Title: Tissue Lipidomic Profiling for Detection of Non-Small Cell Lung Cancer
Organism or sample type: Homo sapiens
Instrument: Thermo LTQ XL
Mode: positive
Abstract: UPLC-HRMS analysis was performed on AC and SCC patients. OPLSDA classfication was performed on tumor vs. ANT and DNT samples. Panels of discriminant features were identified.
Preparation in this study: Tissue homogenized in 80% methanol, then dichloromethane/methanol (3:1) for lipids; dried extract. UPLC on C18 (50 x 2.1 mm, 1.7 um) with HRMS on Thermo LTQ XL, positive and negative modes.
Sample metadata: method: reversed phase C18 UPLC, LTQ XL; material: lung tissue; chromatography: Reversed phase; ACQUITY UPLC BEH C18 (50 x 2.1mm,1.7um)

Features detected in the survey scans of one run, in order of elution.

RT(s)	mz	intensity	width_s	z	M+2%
650	256.2631	2.1e5	82	-	-
650	653.6742	2.0e5	17	-	-
650	806.4741	1.8e5	28	-	-
650	137.0456	1.7e5	52	-	-
650	144.0654	1.5e5	13	-	-
650	337.3288	1.5e5	17	-	-
650	343.2952	1.3e5	12	-	-
652	847.6882	1.5e6	28	1	-
652	758.6041	1.5e6	63	1	-
652	753.4891	8.7e5	30	-	-
652	462.2973	6.4e5	15	1	-
652	484.2817	6.3e5	27	1	-
652	385.3498	4.4e5	66	-	-
652	752.4656	4.3e5	15	-	-
652	1173.0506	2.4e5	20	-	-
652	175.6340	2.2e5	30	-	-
652	747.5692	2.1e5	28	-	-
652	195.1225	1.7e5	18	-	-
652	364.2605	1.5e5	17	-	-
652	567.4295	1.4e5	10	-	-
652	740.4997	1.2e5	8	-	-
654	102.1248	1.1e6	27	-	-
654	339.2886	1.1e6	48	1	-
654	702.4904	4.7e5	15	-	-
654	702.4600	2.7e5	22	-	-
654	658.4883	2.3e5	17	-	-
654	806.5996	1.9e5	22	-	-
654	428.3368	1.4e5	50	-	-
654	572.5243	1.2e5	17	-	-
655	222.1517	2.9e5	70	-	-
655	183.0861	1.4e5	25	-	-
657	575.5018	2.6e6	32	1	-
657	601.5175	9.8e5	33	1	-
657	641.5091	7.5e5	23	1	-
657	593.5126	7.4e5	30	-	-
657	619.5277	6.2e5	33	-	-
657	736.6089	4.7e5	38	-	-
657	712.5869	3.0e5	13	-	-
657	398.2322	1.7e5	33	-	-
657	600.5192	1.5e5	15	-	-
657	213.1593	1.5e5	18	-	-
659	615.4948	1.8e6	15	1	-
659	337.2729	1.6e6	33	1	-
659	314.2763	5.5e5	32	-	-
659	657.4850	5.5e5	25	-	-
659	834.6374	1.2e5	18	-	-
660	263.2365	2.8e5	35	-	-
660	610.5905	2.4e5	18	-	-
660	664.5865	1.1e5	7	-	-
662	631.4690	1.2e6	28	1	-
662	800.5527	6.8e5	33	1	-
662	810.6331	6.1e5	17	-	-
662	594.5160	3.8e5	27	-	-
662	763.5083	2.2e5	8	-	-
662	1133.7712	2.0e5	23	-	-
662	117.1386	1.8e5	42	-	-
662	688.1979	1.4e5	13	-	-
662	150.1124	1.1e5	10	-	-
664	784.5805	2.6e6	33	1	-
664	774.5625	1.3e6	25	1	-
664	763.6597	4.8e5	27	-	-
664	341.3044	1.9e5	45	-	-
664	111.0919	1.3e5	8	-	-
664	123.0917	1.2e5	17	-	-
665	875.6699	3.7e5	43	-	-
665	206.0891	2.7e5	65	-	-
665	622.6315	2.1e5	38	-	-
665	124.0393	2.0e5	27	-	-
665	102.1000	2.0e5	57	-	-
665	757.5519	1.6e5	10	-	-
665	195.0875	1.2e5	12	-	-
665	588.5341	1.2e5	20	-	-
667	869.6064	3.5e5	52	-	-
667	620.5336	2.5e5	32	-	-
667	813.5499	2.0e5	18	-	-
667	283.2821	1.8e5	20	-	-
667	447.3461	1.6e5	15	-	-
667	119.0897	1.3e5	17	-	-
669	117.1468	2.3e6	33	-	-
669	781.6235	5.0e5	13	1	-
669	830.5873	3.1e5	55	-	-
669	293.1886	2.2e5	55	-	-
670	1132.7662	2.5e5	27	-	-
670	826.6600	2.4e5	23	-	-
670	622.9654	1.4e5	15	-	-
670	172.0966	1.3e5	23	-	-
670	227.1749	1.3e5	15	-	-
672	762.6552	1.2e6	33	-	-
672	778.6299	2.5e5	20	1	-
672	894.6171	2.5e5	15	-	-
674	720.5508	3.7e5	55	1	-
674	144.0654	1.6e5	35	-	-
675	643.5466	2.8e5	23	-	-
677	102.1244	1.3e6	27	-	-
677	706.5667	4.1e5	25	-	-
677	762.7128	2.9e5	17	-	-
677	184.0663	1.5e5	23	-	-
679	756.5811	2.0e6	18	1	-
679	781.5869	1.5e6	43	-	-
679	908.2389	3.7e5	28	-	-
679	213.1595	2.1e5	10	-	-
679	399.3459	1.8e5	10	-	-
680	548.5391	1.8e6	33	1	-
680	805.5811	7.0e5	52	-	-
680	763.5290	6.7e5	27	-	-
680	642.5425	5.0e5	40	-	-
680	190.6482	3.7e5	32	-	-
680	787.1012	3.2e5	22	-	-
682	567.5532	1.7e6	35	1	-
682	785.5880	8.9e5	17	-	-
682	868.6009	7.9e5	48	-	-
682	762.6923	5.9e5	22	-	-
682	814.5619	4.1e5	27	-	-
682	817.6788	3.3e5	45	-	-
682	910.2392	3.0e5	23	-	-
682	190.8991	2.2e5	32	-	-
682	185.0571	2.0e5	38	-	-
682	193.8613	1.9e5	22	-	-
682	102.0919	1.9e5	35	-	-
682	193.8574	1.4e5	13	-	-
682	125.9862	1.3e5	28	-	-
682	163.1228	1.3e5	12	-	-
684	788.5530	2.0e6	20	-	-
684	141.0656	1.2e5	12	-	-
685	782.6216	2.1e5	8	-	-
687	759.5754	5.9e5	42	-	-
689	909.2334	2.8e5	30	-	-
690	1072.3045	1.4e6	30	-	-
690	889.7348	4.9e5	33	1	-
690	184.0647	2.7e5	47	-	-
690	203.1659	1.8e5	35	-	-
690	118.1226	1.8e5	171	-	-
690	249.2316	1.6e5	53	-	-
692	788.7120	1.9e6	33	1	-
692	1073.3046	1.7e6	27	1	50
692	811.7458	1.4e6	35	1	-
692	124.9998	1.1e6	47	-	-
692	788.7334	1.0e6	32	1	-
692	827.5738	6.8e5	62	1	-
692	202.9150	3.4e5	33	-	-
692	788.3858	2.8e5	33	-	-
692	197.2797	2.6e5	28	-	-
692	200.1276	2.0e5	20	-	-
692	200.0046	1.9e5	15	-	-
692	183.0862	1.8e5	22	-	-
692	172.0967	1.4e5	65	-	-
694	574.5552	8.6e5	42	-	-
694	197.1521	8.6e5	37	2	-
694	800.1035	4.9e5	20	-	-
694	197.4029	4.3e5	33	-	-
694	850.6251	3.6e5	53	-	-
694	185.0764	3.1e5	28	-	-
694	789.2211	2.9e5	10	-	-
694	197.2752	2.2e5	30	-	-
694	655.5669	1.9e5	13	-	-
694	159.0415	1.9e5	40	-	-
694	908.6241	1.7e5	20	-	-
694	200.0004	1.7e5	12	-	-
695	847.6633	3.7e5	45	-	-
695	788.3657	3.0e5	12	2	-
697	826.5687	1.4e6	62	-	-
697	192.0734	1.4e5	107	-	-
697	249.2372	1.3e5	18	-	-
699	734.6025	2.8e6	65	1	12
699	592.5653	2.2e6	35	1	-
699	865.5747	2.5e5	15	-	-
699	137.0457	2.2e5	134	-	-
699	888.5348	1.8e5	13	-	-
699	388.2535	1.7e5	27	-	-
700	575.5569	3.3e5	23	-	-
702	618.5800	1.2e6	38	1	-
702	970.7147	7.5e5	32	1	36
702	600.5691	4.4e5	30	1	-
702	102.1558	1.9e5	148	-	-
702	737.5768	1.1e5	12	-	-
704	194.1174	2.0e5	117	-	-
704	117.1406	1.9e5	62	-	-
704	809.6482	1.8e5	18	-	-
705	800.6423	3.9e5	37	-	-
705	186.1851	1.8e5	116	-	-
705	784.6183	1.7e5	17	-	-
707	572.5248	2.4e5	43	-	-
707	116.1476	2.1e5	8	-	-
707	178.1337	2.1e5	245	-	-
709	890.6643	6.6e5	22	1	-
709	102.1401	2.3e5	13	-	-
709	813.5451	2.0e5	77	-	-
709	642.5134	1.9e5	57	-	-
709	883.6048	1.7e5	27	-	-
709	801.5587	1.6e5	30	-	-
709	640.5646	1.6e5	27	-	-
709	722.7489	1.1e5	17	-	-
710	833.6481	2.1e6	54	1	-
710	807.6333	7.2e5	37	1	-
710	811.7286	3.5e5	10	-	-
710	810.6769	2.7e5	22	-	-
710	625.6420	1.4e5	23	-	-
710	337.3290	1.2e5	12	-	-
712	788.5532	8.3e5	18	-	-
712	785.5882	4.9e5	52	-	-
712	849.6182	3.5e5	55	-	-
712	670.5767	2.6e5	22	-	-
712	139.1228	2.1e5	70	-	-
712	783.5717	1.8e5	52	-	-
712	814.7112	1.8e5	35	-	-
712	809.5849	1.7e5	45	-	-
712	654.6780	1.5e5	34	-	-
712	210.0840	1.4e5	75	-	-
712	731.6986	1.2e5	10	-	-
712	429.3722	1.1e5	22	-	-
714	644.5967	2.3e6	40	1	-
714	648.5560	9.4e5	33	1	-
714	626.5859	7.4e5	25	1	-
714	641.5102	3.9e5	84	-	-
714	666.5791	3.5e5	44	1	-
714	657.4847	2.9e5	65	-	-
714	102.1562	2.0e5	35	-	-
714	852.5837	2.0e5	23	-	-
714	622.6318	1.8e5	40	-	-
714	775.6360	1.6e5	29	-	-
714	892.6669	1.4e5	13	-	-
714	834.5965	1.3e5	25	-	-
714	141.0658	1.2e5	15	-	-
714	859.6629	1.2e5	22	-	-
715	775.5427	1.6e5	37	-	-
715	682.5505	1.2e5	13	-	-
717	846.6347	2.2e5	27	-	-
717	102.2620	1.6e5	23	-	-
717	284.2945	1.6e5	107	-	-
717	653.5080	1.3e5	13	-	-
719	842.6529	6.3e5	62	1	-
719	122.0713	1.6e5	119	-	-
719	309.2267	1.3e5	15	-	-
719	653.5526	1.1e5	12	-	-
719	425.3772	1.1e5	23	-	-
720	621.6273	4.5e5	52	-	-
720	102.1388	3.2e5	15	-	-
720	142.0498	2.7e5	136	-	-
720	102.0999	2.0e5	60	-	-
720	674.5699	1.5e5	18	-	-
720	852.6756	1.4e5	20	-	-
720	894.6158	1.4e5	22	-	-
722	598.5392	5.6e5	42	1	-
722	892.6055	1.6e5	23	-	-
722	183.0862	1.4e5	22	-	-
722	567.4298	1.4e5	20	-	-
722	603.4958	1.0e5	17	-	-
724	808.5818	2.9e5	42	-	-
724	102.1404	2.5e5	10	-	-
724	283.2823	1.6e5	49	-	-
724	747.5020	1.5e5	7	-	-
724	230.2477	1.2e5	29	-	-
724	227.1751	1.1e5	47	-	-
725	847.6922	6.4e5	35	-	-
725	628.3730	1.6e5	49	-	-
727	742.5728	3.1e5	55	-	-
727	862.6281	1.7e5	34	-	-
727	369.3510	1.4e5	79	-	-
727	904.5917	1.3e5	20	-	-
727	422.3029	1.1e5	22	-	-
729	720.5527	6.8e5	34	1	-
729	102.1160	2.6e5	39	-	-
729	668.6928	2.3e5	75	-	-
729	898.6660	1.4e5	8	-	-
729	268.1541	1.4e5	27	-	-
729	158.1539	1.3e5	45	-	-
729	588.5519	1.2e5	25	-	-
730	774.5385	2.3e5	42	-	-
730	102.0998	2.1e5	42	-	-
730	104.1283	1.1e5	45	-	-
730	493.4076	1.1e5	28	-	-
732	743.5753	1.7e5	30	-	-
732	195.0876	1.2e5	20	-	-
734	667.6899	8.4e5	72	-	-
734	653.6742	5.6e5	55	-	-
734	615.4954	4.1e5	55	-	-
734	610.6234	2.3e5	35	-	-
734	852.6440	2.0e5	22	1	-
734	602.5221	1.9e5	27	-	-
734	623.4995	1.8e5	30	-	-
734	413.2661	1.4e5	10	-	-
734	138.0173	1.1e5	20	-	-
735	716.5580	2.9e6	52	1	-
735	779.6201	2.5e5	32	-	-
735	631.4693	2.5e5	45	-	-
735	639.4740	1.7e5	27	-	-
735	916.6777	1.6e5	42	-	-
735	628.5365	1.4e5	52	-	-
735	247.1654	1.3e5	25	-	-
735	343.2953	1.3e5	85	-	-
735	151.0964	1.3e5	18	-	-
735	682.5517	1.3e5	10	-	-
737	618.5448	1.5e6	25	1	-
737	240.2683	1.8e5	27	-	-
737	195.1226	1.4e5	52	-	-
737	118.1502	1.2e5	70	-	-
739	361.2732	9.8e5	29	1	-
739	782.6487	4.0e5	40	1	-
739	875.6703	3.7e5	35	-	-
739	387.2888	2.1e5	23	-	-
739	827.6617	1.8e5	62	-	-
739	428.3369	1.8e5	116	-	-
739	714.5868	1.4e5	25	-	-
739	509.8854	1.4e5	82	-	-
739	632.5716	1.3e5	12	-	-
739	680.5122	1.2e5	12	-	-
741	822.5983	1.2e6	35	1	-
741	756.6322	7.8e5	18	1	-
741	778.6190	6.3e5	40	-	-
741	848.6922	3.4e5	34	1	-
741	703.5726	3.0e5	105	-	-
741	607.5557	2.0e5	59	-	-
741	616.4980	1.5e5	45	-	-
741	186.6406	1.5e5	30	-	-
741	652.4981	1.3e5	17	-	-
741	139.0501	1.2e5	18	-	-
742	644.5603	1.3e6	40	1	-
742	867.6647	1.0e6	69	-	-
742	788.6599	4.5e5	30	-	-
742	784.5259	3.8e5	32	-	-
742	224.1279	2.6e5	117	-	-
742	633.5803	2.1e5	57	-	-
742	894.6189	1.9e5	67	-	-
744	605.5299	5.5e5	18	-	-
744	341.3046	1.5e5	37	-	-
744	345.0867	1.5e5	39	-	-
744	738.6227	1.5e5	23	-	-
744	598.5762	1.2e5	12	-	-
746	340.3480	1.1e5	18	-	-
747	848.6511	1.4e6	39	1	-
747	788.5527	3.2e5	15	1	-
747	785.5288	1.7e5	35	-	-
747	649.5159	1.7e5	35	-	-
747	599.5432	1.4e5	17	-	-
747	170.1175	1.3e5	22	-	-
747	756.5488	1.1e5	13	-	-
749	686.5710	2.7e6	34	1	-
749	568.5647	3.6e5	25	-	-
749	843.5905	1.6e5	32	-	-
752	624.5555	9.9e5	40	1	-
752	808.6658	9.8e5	35	1	-
752	830.6465	6.7e5	20	1	-
752	691.5265	4.5e5	18	1	-
752	707.4997	3.4e5	34	1	-
752	629.5108	2.5e5	40	-	-
752	645.4848	1.3e5	32	-	-
754	222.1123	1.1e5	35	-	-
756	116.1391	2.1e5	40	-	-
756	847.6173	1.9e5	49	-	-
756	117.1390	1.9e5	169	-	-
756	383.3304	1.1e5	64	-	-
757	900.6825	9.1e5	34	1	21
757	102.2621	1.6e5	24	-	-
757	172.1524	1.5e5	70	-	-
757	125.9862	1.3e5	100	-	-
757	425.3776	1.2e5	12	-	-
759	829.6469	1.7e5	15	-	-
759	453.8453	1.2e5	10	-	-
761	821.6489	1.1e6	42	-	-
761	102.1396	3.6e5	8	-	-
761	102.1560	2.2e5	77	-	-
761	848.6144	1.9e5	40	-	-
762	804.6340	6.4e5	60	1	-
762	413.2659	2.4e5	64	-	-
762	866.5886	2.3e5	48	1	-
762	432.2803	1.1e5	25	-	-
764	116.1472	2.4e5	64	-	-
764	830.6040	2.0e5	37	-	-
764	144.0655	1.6e5	94	-	-
764	647.6160	1.1e5	17	-	-
764	472.4554	1.0e5	20	-	-
766	714.6018	1.7e5	17	-	-
767	118.0863	2.3e6	169	1	-
767	585.5260	1.8e5	94	-	-
767	831.6096	1.7e5	34	-	-
767	436.3421	1.2e5	15	-	-
769	866.6615	1.9e6	67	-	-
769	835.6640	6.5e5	25	1	-
769	594.5806	1.4e5	32	-	-
769	634.5826	1.1e5	22	-	-
771	102.1246	1.5e6	23	-	-
771	804.5866	9.0e5	20	1	-
771	853.6763	7.3e5	33	1	-
771	620.5964	2.4e5	42	-	-
771	893.6796	2.3e5	37	-	-
771	364.2258	1.2e5	13	-	-
771	814.5569	1.2e5	7	-	-
772	641.4887	1.7e5	27	-	-
774	670.6122	2.8e5	35	1	-
774	881.7090	1.3e5	17	-	-
776	620.5604	1.1e6	28	1	-
776	802.5737	7.9e5	22	1	-
776	625.5158	5.9e5	20	1	-
776	828.6454	3.7e5	45	-	-
776	795.6361	3.3e5	22	-	-
776	172.1524	1.3e5	48	-	-
776	642.5144	1.2e5	16	-	-
776	616.4981	1.2e5	33	-	-
776	443.3950	1.2e5	25	-	-
776	839.6955	1.2e5	22	-	-
